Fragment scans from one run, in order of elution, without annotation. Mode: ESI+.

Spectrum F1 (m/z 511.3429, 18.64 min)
467.240:100 496.007:48 303.094:41 486.937:41 491.852:39 498.463:38 493.165:36 501.852:31 460.084:29 492.172:29 489.925:27 501.670:27 489.153:26 448.187:25 487.445:25 469.110:25 476.173:25 422.939:25 499.585:23 505.320:23 509.186:22 500.085:21 494.292:21 492.881:21 488.566:20 495.239:19 503.728:19 493.704:19

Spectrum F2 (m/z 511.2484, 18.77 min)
501.682:100 467.194:83 497.356:69 482.998:67 473.055:65 492.984:64 449.369:64 448.120:53 494.018:49 502.708:48 502.418:47 503.684:44 492.127:42 487.955:40 491.678:40 489.091:39 507.585:36 496.846:35 447.090:35 485.460:34 495.024:34 474.892:32 509.270:32 489.580:32 465.209:31 492.327:31 454.399:31 490.499:30

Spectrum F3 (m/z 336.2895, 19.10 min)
205.241:100 324.022:96 263.196:67 261.084:61 217.991:60 285.107:43 283.195:43 279.179:43 235.991:41 186.897:39 334.209:32 308.147:29 231.022:28 319.156:24 255.205:23 187.092:22 119.146:22 264.990:19 316.794:19 252.272:18 261.959:17 288.897:17 322.084:17 218.836:16 244.084:16 271.323:16 258.271:15 294.834:15

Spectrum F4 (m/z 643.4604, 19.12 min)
635.655:100 625.179:54 552.016:45 638.657:44 598.835:42 600.817:38 555.866:30 599.866:27 349.147:27 621.225:25 597.834:24 599.240:24 581.088:24 467.022:22 592.334:22 492.272:20 563.334:20 583.802:20 573.713:18 597.146:16 481.053:16 553.097:15 616.772:14 547.303:14 478.146:14 516.519:11 603.649:11 451.272:10

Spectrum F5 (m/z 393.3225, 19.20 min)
268.144:100 267.133:36 269.162:34 209.102:11 376.711:11 335.217:10 251.114:9 265.137:8 172.964:6 379.272:6 375.281:5 187.187:5 211.030:5 356.022:5 295.202:5 241.033:5 309.114:5 225.030:5 239.120:4 336.064:4 215.113:4 199.080:4 378.216:4 282.209:4 249.204:4 211.972:4 261.870:4 227.038:3

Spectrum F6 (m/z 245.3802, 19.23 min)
217.072:100 120.058:44 229.023:30 186.235:26 203.892:26 152.897:21 216.053:18 224.928:18 217.903:17 143.991:11 241.743:10 225.926:10 226.154:10 209.021:10 172.209:9 172.959:8 219.896:6 112.989:5 121.083:4

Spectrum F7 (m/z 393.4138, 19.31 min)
268.098:100 269.116:42 335.185:24 251.081:19 267.046:15 199.138:10 245.835:9 375.136:9 225.079:9 295.124:8 349.960:8 306.122:7 166.928:7 280.075:7 309.168:6 197.034:6 169.040:6 223.226:6 383.147:6 241.117:5 376.184:5 148.867:5 377.181:5 211.181:5 344.866:5 213.000:5 145.045:5 348.335:4

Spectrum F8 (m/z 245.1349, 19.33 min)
120.064:100 217.098:80 143.972:23 226.022:22 221.772:19 147.001:18 202.834:18 216.245:17 171.022:16 228.960:14 149.116:13 159.208:13 145.146:12 172.948:12 216.053:11 163.041:11 201.866:8 224.930:8 228.039:7 175.209:7 199.991:6 204.895:5 199.053:5 215.114:4 121.020:4 186.082:3

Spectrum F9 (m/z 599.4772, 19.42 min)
555.169:100 540.693:59 581.289:55 556.178:51 588.960:51 553.960:47 579.629:41 362.928:39 449.337:37 583.431:36 301.084:35 490.991:35 511.170:34 582.585:33 574.772:32 546.249:32 243.865:32 423.209:31 589.553:30 575.585:29 286.928:29 523.991:28 560.177:21 210.928:21 401.338:20 469.961:20 319.740:17 449.146:16

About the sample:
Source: Fungi
Instrument: amaZon X
Preparation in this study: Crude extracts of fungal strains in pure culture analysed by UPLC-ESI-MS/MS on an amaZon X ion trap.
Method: UPLC-ESI-MS/MS, amaZon X
Material: crude extract of pure fungal culture
Setting: root endosphere isolate
Title: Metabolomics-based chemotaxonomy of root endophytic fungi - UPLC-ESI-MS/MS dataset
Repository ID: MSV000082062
